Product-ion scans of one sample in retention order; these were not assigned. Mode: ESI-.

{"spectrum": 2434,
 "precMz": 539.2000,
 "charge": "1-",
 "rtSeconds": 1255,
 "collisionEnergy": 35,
 "mzs": [219.915,228.262,340.948,345.761,347.066,387.958,436.201,437.227,438.229,447.337,447.953,464.886,479.133,493.057,501.279,502.724,503.435,521.262],
 "intensities": [13,9,5,33,16,8,30,83,100,10,29,5,7,13,9,5,11,5]}

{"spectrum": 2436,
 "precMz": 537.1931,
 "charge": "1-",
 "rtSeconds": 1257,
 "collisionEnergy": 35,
 "mzs": [183.946,201.946,220.020,226.080,326.818,345.022,376.262,387.083,418.227,436.178,446.749,501.082],
 "intensities": [1,1,15,7,2,30,3,2,4,100,15,3]}

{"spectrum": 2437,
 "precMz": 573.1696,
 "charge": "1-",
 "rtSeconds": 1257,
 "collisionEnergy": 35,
 "mzs": [345.248,355.833,360.352,422.118,443.405,444.220,474.466,475.113,483.250,515.109,527.082,537.159,554.290,555.486],
 "intensities": [2,1,1,1,4,2,2,2,2,2,8,100,1,1]}

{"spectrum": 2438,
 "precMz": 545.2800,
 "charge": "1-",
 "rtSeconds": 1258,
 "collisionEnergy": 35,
 "mzs": [197.141,241.092,242.075,284.214,353.274,354.308,370.236,397.269,398.328,415.350,416.284,502.411,503.482,507.280,509.231,526.446,527.333,528.390],
 "intensities": [3,24,5,13,4,3,19,22,15,82,16,11,3,3,7,12,100,33]}

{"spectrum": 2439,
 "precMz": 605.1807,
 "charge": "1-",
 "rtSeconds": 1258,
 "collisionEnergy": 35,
 "mzs": [230.913,331.691,398.047,446.757,457.760,492.927,537.191,555.347,558.116,558.929,559.599,562.478,566.470,567.422,568.176,569.434,587.490,595.444],
 "intensities": [8,8,100,12,6,6,62,10,8,47,9,5,39,28,7,9,6,6]}

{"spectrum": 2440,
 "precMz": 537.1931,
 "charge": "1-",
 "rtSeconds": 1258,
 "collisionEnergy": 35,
 "mzs": [220.048,221.215,222.230,226.070,228.071,270.834,344.855,389.308,411.226,436.238,437.222,438.271,448.388,475.138,481.058,493.072,501.217,503.224],
 "intensities": [27,21,9,7,10,8,11,17,8,28,60,100,19,10,14,11,28,86]}

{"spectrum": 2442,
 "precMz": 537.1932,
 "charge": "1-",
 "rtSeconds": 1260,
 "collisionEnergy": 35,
 "mzs": [219.883,220.833,226.067,227.098,334.211,345.012,346.029,377.258,387.164,388.303,418.277,436.152,437.241,447.783,492.105,501.893,502.592,520.354],
 "intensities": [14,3,7,3,2,19,9,3,2,2,4,100,70,12,3,2,2,2]}

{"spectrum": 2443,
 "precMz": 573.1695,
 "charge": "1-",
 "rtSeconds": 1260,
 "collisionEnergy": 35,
 "mzs": [232.046,279.122,345.364,363.044,421.706,441.268,442.099,443.265,446.240,458.072,473.925,475.336,483.726,504.717,526.868,529.026,537.106,554.309],
 "intensities": [3,1,2,1,2,4,2,7,2,1,3,1,2,5,3,1,100,1]}

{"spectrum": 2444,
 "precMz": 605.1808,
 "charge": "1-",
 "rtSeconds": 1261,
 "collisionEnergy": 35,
 "mzs": [225.911,230.944,331.753,344.863,355.084,398.113,408.137,422.375,455.709,457.205,537.129,558.948,562.297,566.457,567.615,568.622,573.054,585.198],
 "intensities": [3,12,10,3,10,100,5,3,10,10,75,33,3,31,22,10,3,4]}

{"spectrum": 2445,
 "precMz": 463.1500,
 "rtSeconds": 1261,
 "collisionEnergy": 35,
 "mzs": [132.036,150.976,219.115,225.106,241.074,243.156,316.135,336.978,347.359,348.206,350.986,357.327,395.135,401.105,417.348,425.450,427.050,445.234],
 "intensities": [3,2,4,2,7,16,2,2,39,100,2,3,4,9,4,4,3,57]}

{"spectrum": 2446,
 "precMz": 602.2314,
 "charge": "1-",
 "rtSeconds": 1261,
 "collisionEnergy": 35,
 "mzs": [296.140,330.182,350.326,369.199,432.900,458.469,466.127,486.379,511.658,513.469,521.524,534.138,540.392,566.282,566.918,583.378,584.399,585.343],
 "intensities": [2,2,3,3,4,2,2,2,2,2,2,2,4,100,3,5,4,2]}

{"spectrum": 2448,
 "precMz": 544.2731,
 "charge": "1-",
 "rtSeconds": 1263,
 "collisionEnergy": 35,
 "mzs": [180.000,241.212,265.119,284.104,302.112,353.345,370.235,380.301,397.342,398.397,415.324,498.178,502.390,508.153,509.325,526.334,527.323,528.204],
 "intensities": [4,28,2,13,2,6,17,2,25,6,78,2,11,3,5,11,100,3]}

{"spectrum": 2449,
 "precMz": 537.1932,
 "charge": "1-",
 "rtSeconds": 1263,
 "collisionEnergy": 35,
 "mzs": [219.931,221.075,226.040,227.069,326.783,335.144,344.830,345.984,377.390,418.340,419.151,436.199,437.188,446.932,447.942,501.542,502.244,519.085],
 "intensities": [12,3,5,2,2,2,21,12,2,2,3,100,53,6,7,3,4,2]}

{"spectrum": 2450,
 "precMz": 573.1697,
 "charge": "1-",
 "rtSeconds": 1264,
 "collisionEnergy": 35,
 "mzs": [331.075,391.279,426.442,441.442,443.331,474.303,475.211,483.317,527.089,535.215,537.155,543.289,557.098],
 "intensities": [1,2,3,1,3,2,2,2,4,3,100,2,1]}

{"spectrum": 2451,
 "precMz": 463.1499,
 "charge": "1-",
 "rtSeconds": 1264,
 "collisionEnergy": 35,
 "mzs": [199.228,219.195,241.152,243.106,308.201,312.114,313.368,328.931,347.185,348.291,357.344,373.211,394.985,401.293,416.932,418.897,427.222,445.205],
 "intensities": [2,2,10,11,2,3,2,3,27,100,4,4,5,5,6,2,8,66]}

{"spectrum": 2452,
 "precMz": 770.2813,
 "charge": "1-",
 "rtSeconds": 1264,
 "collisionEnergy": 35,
 "mzs": [274.069,376.115,394.170,477.473,495.112,495.798,538.256,543.537,620.381,623.547,640.540,642.231,680.144,702.064,712.464,731.906,753.540],
 "intensities": [3,2,62,3,100,2,1,3,6,1,2,2,52,3,1,3,3]}

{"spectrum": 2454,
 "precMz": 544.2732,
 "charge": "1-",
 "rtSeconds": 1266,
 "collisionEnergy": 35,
 "mzs": [179.969,197.161,224.174,241.168,265.087,284.209,353.374,370.355,373.356,397.269,398.269,399.056,415.282,484.414,502.368,508.207,526.545,527.454],
 "intensities": [3,3,5,30,3,13,8,24,2,24,10,2,80,2,16,8,25,100]}

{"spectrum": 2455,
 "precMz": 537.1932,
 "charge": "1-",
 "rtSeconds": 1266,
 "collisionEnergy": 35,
 "mzs": [201.935,219.864,221.053,226.011,227.171,313.107,344.785,346.019,376.827,419.260,436.256,437.160,446.740,447.757,492.116,501.098,502.085,520.241],
 "intensities": [3,14,4,9,3,3,20,14,3,5,100,81,8,11,7,3,8,3]}

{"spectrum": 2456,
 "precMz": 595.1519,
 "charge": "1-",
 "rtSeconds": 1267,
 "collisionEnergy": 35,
 "mzs": [176.880,301.157,344.908,398.128,402.859,412.477,434.137,436.434,464.170,494.148,504.548,505.256,527.053,531.216,537.227,549.012,559.356,577.120],
 "intensities": [3,2,2,14,3,1,12,3,1,100,2,2,4,1,11,3,8,2]}

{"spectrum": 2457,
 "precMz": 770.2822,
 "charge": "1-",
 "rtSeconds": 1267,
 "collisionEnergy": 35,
 "mzs": [274.018,334.275,376.196,394.249,477.051,481.397,495.133,512.459,620.356,662.271,680.195,723.831,732.324,733.861],
 "intensities": [2,3,1,42,2,3,100,2,7,2,35,5,1,1]}

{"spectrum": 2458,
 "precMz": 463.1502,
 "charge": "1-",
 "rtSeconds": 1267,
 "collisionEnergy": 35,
 "mzs": [217.962,219.003,224.974,241.273,243.167,261.203,312.280,329.214,347.270,348.188,357.228,373.243,394.836,401.176,417.231,425.034,427.234,445.128],
 "intensities": [3,2,2,2,10,2,3,4,25,100,2,2,4,7,4,3,5,52]}

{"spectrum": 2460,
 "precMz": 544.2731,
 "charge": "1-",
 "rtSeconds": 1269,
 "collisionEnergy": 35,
 "mzs": [197.076,241.104,265.066,267.286,284.125,353.306,370.273,380.201,397.375,398.361,415.274,497.817,502.335,506.139,508.405,509.469,526.562,527.375],
 "intensities": [2,21,4,2,15,5,20,2,23,10,77,3,16,3,7,3,15,100]}

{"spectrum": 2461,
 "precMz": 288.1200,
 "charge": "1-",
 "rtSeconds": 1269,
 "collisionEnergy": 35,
 "mzs": [141.942,145.086,153.140,181.040,199.073,203.009,215.037,220.088,230.110,240.097,242.075,244.125,245.827,250.140,252.140,261.136,270.317,271.073],
 "intensities": [100,10,10,20,12,14,19,49,44,18,18,72,12,13,25,12,99,13]}

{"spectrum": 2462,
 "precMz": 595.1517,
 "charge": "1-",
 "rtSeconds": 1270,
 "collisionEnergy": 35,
 "mzs": [176.864,245.181,301.958,303.161,306.107,398.224,434.157,462.758,479.537,492.130,493.540,494.188,504.235,504.926,537.205,548.835,558.990,576.997],
 "intensities": [3,4,3,5,4,16,15,4,4,2,6,100,5,4,9,8,6,9]}

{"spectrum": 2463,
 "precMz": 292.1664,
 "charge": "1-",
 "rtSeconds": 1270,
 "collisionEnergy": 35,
 "mzs": [100.861,103.017,130.075,144.098,144.993,147.037,164.058,180.085,200.141,202.035,214.193,232.191,242.168,244.138,248.252,256.169,274.216,275.227],
 "intensities": [4,5,4,100,26,33,37,3,9,15,4,6,11,30,51,3,5,30]}

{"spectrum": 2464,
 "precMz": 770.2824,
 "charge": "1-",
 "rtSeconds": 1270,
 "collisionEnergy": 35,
 "mzs": [274.114,292.176,334.196,369.250,376.158,394.130,495.259,596.295,620.355,636.995,639.579,680.230,702.127,731.316],
 "intensities": [3,3,4,2,3,56,100,1,4,1,2,52,2,1]}

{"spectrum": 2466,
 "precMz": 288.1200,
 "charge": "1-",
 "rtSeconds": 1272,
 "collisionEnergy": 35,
 "mzs": [124.034,126.884,127.899,142.067,159.002,175.996,190.161,198.944,201.045,210.774,212.900,219.966,226.170,230.192,242.024,243.890,252.229,270.318],
 "intensities": [20,81,16,87,40,18,12,25,11,10,29,69,19,54,39,35,75,100]}

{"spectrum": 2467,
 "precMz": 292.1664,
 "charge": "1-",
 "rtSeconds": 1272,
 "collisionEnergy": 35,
 "mzs": [102.938,144.161,145.105,146.937,164.069,172.213,179.031,200.003,202.068,214.189,224.099,232.187,234.992,242.230,244.182,248.256,249.205,275.240],
 "intensities": [3,100,31,53,53,2,2,7,11,7,2,8,2,10,36,77,2,18]}

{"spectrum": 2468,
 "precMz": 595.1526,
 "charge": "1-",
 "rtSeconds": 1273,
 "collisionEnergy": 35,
 "mzs": [212.133,303.190,305.204,306.089,398.176,434.211,436.275,443.867,445.355,463.855,465.523,494.218,522.478,537.235,549.175,558.266,559.243,577.381],
 "intensities": [3,6,5,6,16,11,8,4,3,4,4,100,3,6,5,4,7,3]}

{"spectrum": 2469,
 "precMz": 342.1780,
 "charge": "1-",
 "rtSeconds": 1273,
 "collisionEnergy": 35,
 "mzs": [182.186,189.058,226.252,230.064,236.298,242.284,267.234,271.054,274.050,284.353,285.051,296.188,296.809,298.159,299.136,304.100,306.169,324.165],
 "intensities": [16,18,59,55,19,24,20,34,79,73,28,99,14,100,25,16,25,81]}

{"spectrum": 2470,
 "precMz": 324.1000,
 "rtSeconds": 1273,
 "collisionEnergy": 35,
 "mzs": [113.989,127.875,188.030,209.200,211.955,217.835,235.964,250.218,251.215,256.114,265.060,266.248,278.299,280.121,285.870,288.114,294.028,306.135],
 "intensities": [3,3,2,7,2,7,2,5,2,4,3,6,4,10,2,100,11,15]}

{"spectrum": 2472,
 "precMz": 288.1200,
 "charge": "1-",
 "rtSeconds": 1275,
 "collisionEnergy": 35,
 "mzs": [123.926,127.135,130.908,142.028,156.946,174.975,176.133,201.200,202.927,219.769,229.831,242.049,243.123,244.080,252.206,258.167,269.185,270.111],
 "intensities": [42,58,18,42,14,18,28,9,18,37,29,29,13,30,90,59,16,100]}

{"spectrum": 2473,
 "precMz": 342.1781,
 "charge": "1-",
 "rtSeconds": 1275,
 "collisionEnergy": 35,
 "mzs": [127.991,167.055,179.154,187.902,226.024,230.072,251.280,254.995,265.972,274.036,284.146,294.304,295.979,297.284,298.155,303.985,306.210,324.223],
 "intensities": [9,13,18,14,43,18,10,12,9,20,47,12,51,28,100,23,16,65]}

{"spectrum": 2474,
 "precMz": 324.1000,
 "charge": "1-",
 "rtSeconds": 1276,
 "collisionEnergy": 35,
 "mzs": [128.068,171.079,188.102,209.140,211.987,217.990,221.211,240.168,246.307,249.187,266.061,277.320,278.118,280.137,286.247,288.163,294.254,306.096],
 "intensities": [3,2,2,1,2,3,1,2,1,14,4,1,3,2,2,100,5,14]}

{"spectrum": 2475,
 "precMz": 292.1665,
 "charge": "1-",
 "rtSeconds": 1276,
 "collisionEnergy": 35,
 "mzs": [144.125,147.047,154.064,161.012,163.869,199.942,248.080,274.867],
 "intensities": [100,77,17,13,28,15,80,6]}

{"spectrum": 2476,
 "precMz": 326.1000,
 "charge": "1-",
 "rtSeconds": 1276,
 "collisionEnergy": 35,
 "mzs": [160.902,164.119,197.033,205.842,213.190,214.167,236.021,248.100,262.012,264.080,266.065,268.208,278.070,280.149,281.964,288.148,290.141,308.348],
 "intensities": [3,20,5,2,4,6,60,5,4,4,10,26,51,6,19,54,100,5]}

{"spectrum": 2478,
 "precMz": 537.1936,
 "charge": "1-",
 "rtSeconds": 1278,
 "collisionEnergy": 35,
 "mzs": [201.965,219.918,226.087,268.005,316.345,344.938,376.187,418.299,436.239,446.215,446.850],
 "intensities": [1,10,6,1,1,17,3,3,100,2,7]}

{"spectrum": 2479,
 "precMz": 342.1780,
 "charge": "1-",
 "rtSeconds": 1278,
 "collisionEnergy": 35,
 "mzs": [145.923,188.006,208.844,213.223,226.104,230.927,242.263,255.109,268.209,270.197,274.130,279.982,295.994,297.191,298.199,303.990,306.148,324.190],
 "intensities": [18,8,5,6,18,11,6,5,9,13,23,8,6,49,100,24,8,6]}

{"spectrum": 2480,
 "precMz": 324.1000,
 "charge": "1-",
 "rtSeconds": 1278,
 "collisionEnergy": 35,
 "mzs": [144.035,208.098,209.142,212.143,227.096,249.109,256.155,265.784,280.321,281.304,288.219,294.073,306.219],
 "intensities": [1,3,1,1,3,8,3,2,3,1,100,5,6]}

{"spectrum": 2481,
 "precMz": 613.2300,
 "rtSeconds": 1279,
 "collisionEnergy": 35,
 "mzs": [288.122,323.989,568.074,571.231,575.836,576.758],
 "intensities": [16,100,2,1,4,7]}

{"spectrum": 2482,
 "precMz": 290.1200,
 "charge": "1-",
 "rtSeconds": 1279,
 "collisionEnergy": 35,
 "mzs": [127.840,139.090,161.163,170.091,186.996,200.045,201.137,201.900,211.086,216.238,221.064,221.856,231.986,244.152,246.103,252.181,272.202,273.102],
 "intensities": [20,9,3,3,3,15,10,3,6,3,2,13,37,100,4,10,11,1]}

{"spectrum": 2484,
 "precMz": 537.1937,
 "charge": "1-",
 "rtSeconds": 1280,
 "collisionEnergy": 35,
 "mzs": [184.031,219.972,226.167,345.105,376.209,387.105,418.164,436.190,446.791,492.159,501.165,519.190],
 "intensities": [2,10,6,14,3,2,4,100,9,1,2,2]}

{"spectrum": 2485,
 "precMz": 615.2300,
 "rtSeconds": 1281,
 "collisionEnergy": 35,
 "mzs": [288.206,289.082,290.002,299.021,323.977,324.985,325.932,356.105,420.260,448.868,520.857,554.628,576.295,576.953,578.583,579.199,596.387,597.407],
 "intensities": [10,1,8,1,67,17,100,1,1,1,1,2,2,4,8,4,13,2]}

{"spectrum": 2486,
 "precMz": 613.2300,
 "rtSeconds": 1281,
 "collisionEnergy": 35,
 "mzs": [288.146,324.042,413.464,512.080,548.968,552.874,576.610],
 "intensities": [9,100,1,2,1,2,8]}

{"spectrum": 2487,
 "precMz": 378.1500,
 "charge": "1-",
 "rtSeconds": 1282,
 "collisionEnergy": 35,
 "mzs": [125.104,154.203,173.848,188.191,229.283,231.954,246.002,250.743,266.307,288.070,298.684,320.157,331.757,333.739,335.319,341.997,360.256,361.104],
 "intensities": [10,22,12,16,12,10,19,11,27,100,14,7,19,55,10,93,58,35]}

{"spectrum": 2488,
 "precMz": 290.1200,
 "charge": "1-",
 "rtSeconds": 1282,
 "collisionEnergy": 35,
 "mzs": [98.919,126.906,128.030,182.139,184.031,188.112,195.795,199.926,218.079,221.773,230.021,232.061,244.095,246.094,252.155,254.112,271.168,272.169],
 "intensities": [3,3,12,9,4,5,2,14,3,11,6,12,100,4,6,11,3,22]}

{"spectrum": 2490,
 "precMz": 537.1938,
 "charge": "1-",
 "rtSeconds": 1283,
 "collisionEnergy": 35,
 "mzs": [219.994,226.055,327.046,345.039,376.291,387.250,406.314,418.126,436.250,446.865,493.456],
 "intensities": [12,4,3,13,2,2,1,4,100,8,1]}

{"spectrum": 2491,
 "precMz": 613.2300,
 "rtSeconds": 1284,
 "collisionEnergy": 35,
 "mzs": [288.134,323.919,444.793,484.133,576.763],
 "intensities": [6,100,1,2,5]}

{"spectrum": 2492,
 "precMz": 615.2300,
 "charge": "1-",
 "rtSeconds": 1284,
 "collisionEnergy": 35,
 "mzs": [288.066,290.300,322.910,323.988,324.992,326.031,441.669,483.751,570.533,575.662,576.743,578.081,579.059,596.380,597.338],
 "intensities": [16,7,2,79,25,100,2,2,3,1,2,5,3,5,3]}

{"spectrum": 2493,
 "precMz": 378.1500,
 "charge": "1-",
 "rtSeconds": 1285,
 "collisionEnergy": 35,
 "mzs": [124.873,147.014,154.183,175.176,186.069,207.078,226.870,252.199,258.148,263.302,266.130,281.844,288.134,309.760,332.040,342.258,360.239,361.320],
 "intensities": [15,6,10,13,6,12,16,7,10,16,10,10,100,25,39,35,35,6]}

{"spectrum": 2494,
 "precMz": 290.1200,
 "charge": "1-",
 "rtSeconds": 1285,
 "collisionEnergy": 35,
 "mzs": [87.935,138.952,161.956,172.973,183.212,184.189,199.156,200.117,201.191,216.212,222.090,232.058,244.055,245.984,251.857,253.192,260.275,270.137],
 "intensities": [5,3,7,3,6,7,4,9,14,3,10,21,100,20,4,2,3,6]}

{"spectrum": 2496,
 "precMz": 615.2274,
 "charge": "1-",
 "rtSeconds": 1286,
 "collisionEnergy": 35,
 "mzs": [272.153,288.053,289.273,290.098,299.253,323.983,325.000,326.032,485.458,486.323,524.148,546.939,569.149,576.850,577.958,578.846,596.264,597.125],
 "intensities": [1,4,2,6,2,59,15,100,1,1,1,3,2,6,7,4,7,2]}

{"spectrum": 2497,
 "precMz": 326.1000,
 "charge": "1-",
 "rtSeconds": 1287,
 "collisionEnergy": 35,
 "mzs": [101.006,154.125,164.174,213.209,213.986,236.018,238.032,241.734,248.039,257.989,266.089,268.172,278.201,280.134,281.932,284.310,288.187,290.130],
 "intensities": [2,2,8,2,9,33,4,2,7,2,18,23,58,2,4,2,64,100]}

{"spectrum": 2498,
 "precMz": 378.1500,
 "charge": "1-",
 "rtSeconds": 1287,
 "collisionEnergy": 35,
 "mzs": [124.950,132.005,154.112,173.072,209.157,232.016,242.129,260.038,266.157,280.836,288.181,293.242,303.841,319.958,332.021,334.140,342.162,360.240],
 "intensities": [34,15,18,38,32,9,22,14,36,7,100,11,9,10,50,7,55,12]}

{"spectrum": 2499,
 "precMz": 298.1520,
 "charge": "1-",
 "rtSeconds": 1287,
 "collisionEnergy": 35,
 "mzs": [185.927,207.032,208.064,229.869,240.082,251.039,252.106,255.113,281.214],
 "intensities": [5,3,1,1,1,3,100,3,5]}

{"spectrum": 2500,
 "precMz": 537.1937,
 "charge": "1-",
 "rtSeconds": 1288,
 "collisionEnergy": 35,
 "mzs": [219.969,220.926,226.018,345.080,346.011,370.316,377.054,387.939,406.677,418.179,419.103,436.167,437.264,447.177,447.912,450.164,470.072,520.057],
 "intensities": [15,4,7,11,6,2,5,3,4,6,4,100,94,5,6,3,2,4]}

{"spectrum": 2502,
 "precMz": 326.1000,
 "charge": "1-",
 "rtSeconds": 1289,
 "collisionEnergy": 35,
 "mzs": [160.896,164.030,207.913,212.893,214.077,231.982,236.004,254.195,258.004,263.976,266.138,268.216,278.169,280.127,282.067,288.232,290.174,308.165],
 "intensities": [2,6,2,1,5,2,23,1,13,1,10,29,26,4,8,56,100,13]}

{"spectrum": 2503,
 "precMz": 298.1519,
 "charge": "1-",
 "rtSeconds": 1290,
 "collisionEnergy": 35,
 "mzs": [146.903,185.979,230.055,251.128,252.158,254.147,255.149,280.042,281.066],
 "intensities": [1,6,1,4,100,2,3,2,6]}

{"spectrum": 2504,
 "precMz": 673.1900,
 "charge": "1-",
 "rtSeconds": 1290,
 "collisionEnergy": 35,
 "mzs": [328.269,341.213,345.867,382.076,383.943,498.480,499.147,537.139,558.071,573.893,604.817,627.440,634.192,636.688,654.281],
 "intensities": [2,1,5,20,100,3,2,2,4,2,10,3,2,9,5]}

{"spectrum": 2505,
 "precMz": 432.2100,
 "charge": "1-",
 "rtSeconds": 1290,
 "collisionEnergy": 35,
 "mzs": [201.093,269.976,278.335,281.184,298.292,301.274,314.981,320.829,332.257,342.295,369.136,375.142,386.143,388.205,394.386,402.476,407.404,415.228],
 "intensities": [19,21,24,70,30,96,18,44,42,100,19,24,64,36,28,46,21,15]}

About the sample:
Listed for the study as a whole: food metagenome, blank sample
Acquired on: LTQ-FT (Thermo Fisher Scientific)
Run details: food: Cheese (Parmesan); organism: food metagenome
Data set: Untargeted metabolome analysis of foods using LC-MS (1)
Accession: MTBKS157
